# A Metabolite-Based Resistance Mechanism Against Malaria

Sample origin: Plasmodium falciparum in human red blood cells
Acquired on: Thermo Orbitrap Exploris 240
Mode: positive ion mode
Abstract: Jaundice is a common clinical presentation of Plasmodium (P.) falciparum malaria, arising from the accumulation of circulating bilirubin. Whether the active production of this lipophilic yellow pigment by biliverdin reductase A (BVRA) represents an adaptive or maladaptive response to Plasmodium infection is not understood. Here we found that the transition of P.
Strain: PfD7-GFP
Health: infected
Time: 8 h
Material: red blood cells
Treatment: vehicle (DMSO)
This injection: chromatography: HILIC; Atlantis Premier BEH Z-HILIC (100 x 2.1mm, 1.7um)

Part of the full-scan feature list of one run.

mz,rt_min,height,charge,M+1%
240.1802,9.47,9.0e4,1,17
284.2063,9.47,8.4e4,-,-
375.3211,9.47,6.7e4,1,23
103.1227,9.47,5.9e4,-,-
167.1540,9.49,1.3e5,-,-
97.0758,9.49,6.5e4,-,-
210.1961,9.49,6.2e4,-,-
156.1492,9.49,6.2e4,-,-
157.1333,9.50,8.0e4,-,-
130.1588,9.54,2.5e5,-,-
239.1485,9.54,1.9e5,-,-
102.1275,9.54,1.8e5,-,-
203.2227,9.54,1.0e5,-,-
167.0125,9.54,7.8e4,-,-
247.1082,9.54,6.4e4,-,-
299.0433,9.55,3.1e5,-,-
139.1227,9.55,2.4e5,-,-
327.1294,9.55,1.9e5,-,-
543.1495,9.55,1.0e5,-,-
128.0704,9.55,8.1e4,-,-
351.0567,9.55,7.5e4,-,-
521.1676,9.57,4.1e5,-,-
186.9806,9.57,2.4e5,-,-
537.1416,9.57,1.9e5,-,-
494.8109,9.57,1.9e5,-,-
555.1051,9.57,1.7e5,-,-
360.0043,9.57,1.1e5,-,-
470.8105,9.57,9.3e4,-,-
285.1667,9.58,5.1e5,-,-
618.2346,9.58,5.1e5,2,48
172.0668,9.58,3.9e5,-,-
759.2663,9.58,3.8e5,1,29
748.2741,9.58,2.1e5,-,-
552.0972,9.58,1.7e5,-,-
285.1387,9.58,1.4e5,-,-
522.2618,9.58,1.3e5,-,-
297.0205,9.58,1.3e5,-,-
538.1178,9.58,1.2e5,-,-
137.0455,9.58,9.3e4,-,-
523.0971,9.58,6.1e4,-,-
81.9209,9.60,2.9e5,-,-
302.1141,9.60,2.5e5,-,-
298.1620,9.60,8.7e4,-,-
864.3193,9.61,3.3e5,2,98
336.0517,9.61,1.6e5,-,-
745.2711,9.63,3.8e5,2,86
239.0837,9.63,3.0e5,-,-
854.8286,9.63,2.3e5,-,-
410.1650,9.64,3.9e5,-,-
775.2149,9.64,2.6e5,-,-
759.3392,9.64,2.3e5,-,-
521.2410,9.64,2.0e5,-,-
503.2003,9.66,3.7e5,-,-
240.1184,9.66,2.8e5,-,-
719.3027,9.66,1.6e5,-,-
846.3416,9.67,5.3e5,2,62
239.1229,9.67,5.2e5,-,-
239.0535,9.67,4.0e5,-,-
760.3598,9.67,3.7e5,-,-
239.1281,9.67,3.5e5,-,-
83.0602,9.67,2.7e5,-,-
537.1152,9.67,2.4e5,-,-
119.3007,9.67,2.1e5,-,-
79.5899,9.67,1.6e5,-,-
502.1851,9.67,1.4e5,-,-
70.0649,9.67,1.1e5,-,-
239.0806,9.69,3.5e5,-,-
239.1329,9.69,2.3e5,-,-
152.0364,9.71,2.7e5,-,-
532.1109,9.71,2.7e5,-,-
221.0950,9.71,1.6e5,-,-
119.3019,9.72,3.4e5,-,-
481.1951,9.72,3.3e5,-,-
735.2772,9.72,2.8e5,2,62
528.1199,9.72,2.2e5,-,-
81.9765,9.72,1.5e5,-,-
265.1017,9.74,4.4e5,-,-
99.0909,9.74,4.4e5,-,-
242.0982,9.74,3.4e5,-,-
774.2199,9.74,3.2e5,-,-
241.0929,9.74,3.1e5,-,-
312.1946,9.74,3.1e5,-,-
99.0897,9.74,2.6e5,-,-
237.0901,9.74,2.3e5,-,-
86.0962,9.74,1.7e5,-,-
60.0275,9.74,1.6e5,-,-
295.0250,9.75,3.0e5,-,-
258.1094,9.75,3.0e5,-,-
541.1139,9.75,2.5e5,-,-
756.2584,9.75,2.1e5,-,-
726.2918,9.75,1.3e5,-,-
539.1172,9.77,3.8e5,-,-
79.0210,9.77,2.7e5,-,-
501.1911,9.77,1.6e5,-,-
518.1600,9.77,1.4e5,-,-
745.2711,9.78,4.5e5,-,-
286.1591,9.78,2.6e5,-,-
746.7732,9.78,1.7e5,-,-
302.1139,9.78,1.3e5,-,-
247.1284,9.80,2.2e5,-,-
